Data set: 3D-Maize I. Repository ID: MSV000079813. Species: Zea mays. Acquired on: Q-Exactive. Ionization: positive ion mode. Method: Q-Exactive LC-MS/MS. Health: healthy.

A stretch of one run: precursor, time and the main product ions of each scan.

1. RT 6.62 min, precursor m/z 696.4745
383.140,61% / 437.186,35% / 439.203,75% / 455.198,25% / 493.249,46%
495.263,37% / 511.261,100% / 512.263,46% / 567.322,79% / 568.323,27%
623.386,83% / 624.389,38% / 679.447,52% / 680.451,38%

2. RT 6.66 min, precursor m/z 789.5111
81.071,3% / 95.087,2% / 109.103,1% / 121.102,1% / 184.076,4%
198.974,5% / 483.296,1% / 511.288,13% / 512.294,4% / 533.272,21%
534.274,7% / 613.481,5% / 614.495,2% / 789.511,100%

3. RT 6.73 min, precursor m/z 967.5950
85.030,10% / 97.030,4% / 193.923,3% / 281.132,5% / 289.118,3%
299.107,3% / 433.138,5% / 687.370,13% / 688.373,3% / 711.358,19%
712.368,5% / 713.373,3% / 928.671,3% / 967.596,100%

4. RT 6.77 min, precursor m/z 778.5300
81.071,4% / 86.097,23% / 93.071,3% / 95.087,4% / 125.000,7%
146.982,37% / 184.051,3% / 184.073,100% / 573.500,3% / 595.470,14%
596.474,6% / 719.459,9% / 720.468,5% / 778.538,11%

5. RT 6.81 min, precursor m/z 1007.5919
97.030,5% / 338.700,5% / 359.291,6% / 461.134,6% / 524.781,6%
659.370,8% / 683.375,27% / 939.600,100% / 940.604,75% / 941.622,21%

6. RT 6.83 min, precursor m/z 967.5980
85.030,4% / 253.099,4% / 281.133,17% / 433.138,4% / 521.313,4%
640.255,3% / 687.367,12% / 688.369,3% / 711.369,16% / 712.372,12%
900.420,4% / 906.253,3% / 942.709,4% / 967.596,100%

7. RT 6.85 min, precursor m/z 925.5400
497.189,6% / 524.177,7% / 528.210,8% / 556.206,21% / 557.206,7%
569.209,7% / 597.211,21% / 598.205,12% / 604.221,11% / 629.224,100%
630.229,64% / 631.238,17% / 647.233,33% / 648.244,12%

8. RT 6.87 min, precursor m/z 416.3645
122.073,3% / 123.081,2% / 150.068,24% / 151.075,100% / 152.080,13%
164.083,5% / 177.091,5% / 191.107,27% / 192.110,4% / 205.122,3%
416.365,84%

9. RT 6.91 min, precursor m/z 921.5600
497.255,100% / 498.259,40% / 549.223,17% / 555.270,19% / 569.214,41%
570.295,23% / 581.238,91% / 582.247,65% / 583.251,30% / 599.268,31%
600.268,19% / 625.280,22% / 642.279,23% / 643.273,39%

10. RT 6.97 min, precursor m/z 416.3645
83.087,4% / 122.074,3% / 150.067,24% / 151.075,100% / 152.083,11%
164.083,5% / 177.093,3% / 191.106,26% / 192.113,3% / 416.365,84%

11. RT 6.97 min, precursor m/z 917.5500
533.224,11% / 534.231,5% / 561.213,29% / 562.225,7% / 579.223,100%
580.227,29% / 581.245,13% / 593.251,18% / 594.251,5% / 621.234,43%
622.250,17% / 638.250,20% / 639.246,72% / 640.250,32%

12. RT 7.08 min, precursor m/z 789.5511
81.071,5% / 85.029,6% / 91.041,4% / 93.071,4% / 95.087,6%
97.030,4% / 184.076,6% / 198.974,15% / 511.331,14% / 512.326,6%
519.293,33% / 520.296,13% / 535.286,9% / 789.550,100%

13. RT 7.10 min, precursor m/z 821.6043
128.991,3% / 398.796,2% / 655.543,4% / 656.557,3% / 671.544,3%
753.455,4% / 754.456,5% / 803.596,19% / 804.477,3% / 804.593,18%
821.606,100%

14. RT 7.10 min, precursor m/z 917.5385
551.234,7% / 561.215,22% / 575.273,8% / 579.224,100% / 580.228,39%
593.253,8% / 621.238,13% / 622.251,8% / 623.260,7% / 638.236,13%
639.244,61% / 640.248,26% / 641.266,8% / 917.540,12%

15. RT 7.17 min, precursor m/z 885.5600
474.211,4% / 475.215,6% / 519.247,13% / 520.250,4% / 547.234,100%
548.237,50% / 549.246,17% / 579.269,13% / 580.271,7% / 591.267,4%
606.249,18% / 607.255,79% / 608.258,38% / 609.279,10%

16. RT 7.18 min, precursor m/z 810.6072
81.071,2% / 83.087,1% / 95.087,3% / 121.103,1% / 184.073,4%
262.253,8% / 313.273,6% / 335.264,1% / 341.311,1% / 500.327,2%
501.334,1% / 551.515,3% / 614.595,1% / 810.606,100%

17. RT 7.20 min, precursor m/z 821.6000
156.965,6% / 241.742,4% / 753.457,20% / 754.457,7% / 796.417,5%
803.605,17% / 804.615,16% / 821.606,100%

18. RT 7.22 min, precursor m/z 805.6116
81.071,3% / 83.087,3% / 86.098,10% / 95.086,4% / 140.841,2%
146.984,21% / 158.083,5% / 184.076,11% / 272.796,2% / 314.914,2%
622.497,3% / 672.577,3% / 797.939,3% / 805.609,100%

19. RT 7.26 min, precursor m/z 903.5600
460.220,49% / 473.236,63% / 515.245,48% / 567.260,68% / 575.266,100%
576.280,35% / 581.238,97% / 582.244,71% / 583.264,31% / 626.273,38%
627.282,70% / 661.299,49% / 662.317,37% / 903.556,51%

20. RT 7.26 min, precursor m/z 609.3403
81.071,1% / 95.087,1% / 114.029,1% / 117.892,1% / 137.134,1%
558.761,1% / 609.337,100%

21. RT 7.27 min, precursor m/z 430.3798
90.978,6% / 95.087,4% / 136.089,4% / 137.098,4% / 149.098,2%
158.966,6% / 163.114,6% / 164.083,38% / 165.091,100% / 166.097,12%
177.092,3% / 205.122,12% / 226.952,7% / 430.380,87%

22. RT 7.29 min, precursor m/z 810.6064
81.071,2% / 95.087,1% / 109.102,1% / 121.103,1% / 126.103,1%
184.073,9% / 262.256,1% / 313.273,8% / 359.175,1% / 500.326,1%
551.514,3% / 735.583,1% / 756.793,1% / 810.606,100%

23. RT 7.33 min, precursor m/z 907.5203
495.166,26% / 496.169,24% / 497.182,12% / 541.210,18% / 553.221,34%
554.226,18% / 569.203,100% / 570.205,56% / 571.204,14% / 597.198,21%
598.199,12% / 628.215,46% / 629.220,71% / 630.222,38%

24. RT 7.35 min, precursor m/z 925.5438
528.220,21% / 553.233,22% / 554.230,16% / 556.199,34% / 557.208,21%
571.231,100% / 572.246,30% / 573.255,10% / 597.257,9% / 629.221,41%
630.230,33% / 647.250,23% / 683.295,24% / 684.296,17%

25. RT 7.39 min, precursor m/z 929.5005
574.183,70% / 575.189,100% / 576.191,45% / 577.182,15% / 591.185,25%
592.185,10% / 593.203,6% / 619.181,14% / 620.182,8% / 651.206,65%
652.208,32% / 653.212,10% / 792.620,6% / 929.489,7%

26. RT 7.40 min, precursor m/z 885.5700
329.033,6% / 475.222,7% / 519.239,12% / 531.249,6% / 547.234,100%
548.236,40% / 549.254,8% / 579.260,17% / 591.259,10% / 605.235,10%
606.244,16% / 607.255,83% / 608.257,37% / 609.270,11%

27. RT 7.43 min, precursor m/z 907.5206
495.165,33% / 496.169,33% / 497.169,15% / 541.208,18% / 553.221,25%
554.226,11% / 569.203,93% / 570.206,54% / 571.204,17% / 597.199,20%
598.200,11% / 628.217,74% / 629.221,100% / 630.221,53%

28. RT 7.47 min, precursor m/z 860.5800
104.994,2% / 635.466,8% / 792.386,3% / 792.595,100% / 793.599,64%
794.602,12% / 814.595,3%

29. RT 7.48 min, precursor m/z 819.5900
158.119,8% / 311.165,5% / 363.199,18% / 431.262,22% / 499.327,14%
567.390,13% / 632.587,5% / 651.446,6% / 751.442,13% / 753.444,5%
801.576,40% / 802.580,30% / 803.604,7% / 819.594,100%

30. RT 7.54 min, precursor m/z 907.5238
495.167,16% / 496.168,23% / 525.225,14% / 539.245,18% / 553.221,100%
554.223,43% / 555.241,9% / 569.202,59% / 570.206,33% / 571.214,9%
597.197,17% / 628.216,40% / 629.224,72% / 630.222,36%

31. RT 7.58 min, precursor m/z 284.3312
81.071,1% / 95.087,1% / 101.061,1% / 103.076,1% / 109.102,1%
120.988,1% / 148.982,6% / 182.098,2% / 208.795,1% / 231.018,1%
238.126,1% / 251.202,1% / 269.250,1% / 284.331,100%

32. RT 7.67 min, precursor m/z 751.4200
93.071,7% / 94.066,7% / 95.087,8% / 124.939,7% / 156.966,25%
196.998,8% / 262.253,100% / 263.260,8% / 323.195,25% / 451.220,16%
473.204,28% / 572.540,17% / 574.566,8% / 751.428,58%

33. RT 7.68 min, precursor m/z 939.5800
405.144,13% / 497.193,15% / 497.318,9% / 556.196,100% / 557.198,55%
558.207,14% / 629.225,80% / 630.226,57% / 631.235,16% / 659.358,19%
661.250,6% / 662.259,9% / 683.362,17% / 685.393,15%

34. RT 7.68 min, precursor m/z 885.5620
329.034,6% / 519.238,10% / 547.234,63% / 548.237,26% / 549.255,6%
579.259,11% / 580.270,3% / 605.249,6% / 606.245,16% / 607.255,100%
608.258,42% / 609.274,8% / 751.445,7% / 857.566,5%

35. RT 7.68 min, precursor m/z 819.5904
156.965,8% / 184.075,5% / 198.976,8% / 295.134,8% / 323.200,7%
515.316,7% / 751.425,28% / 752.439,18% / 753.445,26% / 774.600,19%
775.602,5% / 801.591,25% / 802.602,15% / 819.595,100%

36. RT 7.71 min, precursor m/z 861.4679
81.071,7% / 270.985,15% / 329.028,28% / 335.264,8% / 375.257,12%
583.251,29% / 605.236,32% / 606.249,9% / 635.467,30% / 636.481,10%
637.480,29% / 792.591,18% / 793.598,29% / 861.476,100%

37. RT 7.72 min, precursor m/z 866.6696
184.074,3% / 375.256,1% / 408.503,1% / 438.732,1% / 500.328,2%
511.589,1% / 641.510,5% / 642.526,2% / 687.614,1% / 730.456,1%
731.465,1% / 866.668,100%

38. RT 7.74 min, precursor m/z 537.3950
369.206,1% / 537.395,100%

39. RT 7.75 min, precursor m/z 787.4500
86.097,4% / 124.938,4% / 176.992,4% / 184.073,29% / 185.077,3%
198.974,100% / 199.978,3% / 216.985,5% / 299.195,3% / 323.195,3%
459.187,2% / 787.449,23%

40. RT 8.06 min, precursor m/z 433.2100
83.050,5% / 90.978,7% / 111.044,15% / 127.076,3% / 155.070,100%
156.074,11% / 173.081,23% / 217.107,13% / 389.188,7% / 433.207,38%

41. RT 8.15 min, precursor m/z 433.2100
83.051,6% / 90.978,5% / 111.046,15% / 127.077,3% / 129.056,5%
155.070,100% / 156.076,13% / 173.081,24% / 217.107,16% / 220.937,3%
288.925,2% / 389.188,10% / 433.207,45%

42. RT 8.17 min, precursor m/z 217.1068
86.061,7% / 87.045,22% / 101.061,13% / 111.044,40% / 129.056,19%
155.070,99% / 155.975,8% / 156.075,10% / 157.028,16% / 158.083,37%
172.954,17% / 173.081,51% / 194.944,68% / 217.106,100%

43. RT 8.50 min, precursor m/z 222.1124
113.965,11% / 119.049,27% / 132.960,16% / 137.966,16% / 141.961,11%
153.961,9% / 155.975,100% / 156.983,32% / 159.971,14% / 174.993,22%
177.957,75% / 178.123,21% / 200.972,95% / 222.116,51%

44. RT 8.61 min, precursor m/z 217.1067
83.050,10% / 86.062,9% / 87.045,17% / 101.061,14% / 111.046,26%
129.055,18% / 155.070,71% / 157.028,22% / 158.081,20% / 173.081,40%
193.950,9% / 194.944,100% / 195.946,9% / 217.106,65%

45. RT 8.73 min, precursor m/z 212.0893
88.077,32% / 113.965,8% / 130.086,100% / 138.863,5% / 144.067,12%
149.942,7% / 152.070,7% / 194.048,6% / 212.093,58%

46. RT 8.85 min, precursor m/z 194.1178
89.061,2% / 107.051,3% / 109.961,2% / 135.046,52% / 136.049,5%
141.972,2% / 142.978,2% / 149.962,2% / 150.057,2% / 170.976,4%
172.955,2% / 178.050,2% / 188.928,2% / 194.121,100%

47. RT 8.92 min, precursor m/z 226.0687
86.061,4% / 90.977,35% / 128.952,4% / 155.976,5% / 158.081,100%
159.086,8% / 160.098,4% / 163.942,13% / 181.954,13% / 184.972,4%
186.958,3% / 203.941,3% / 208.945,3% / 226.070,3%
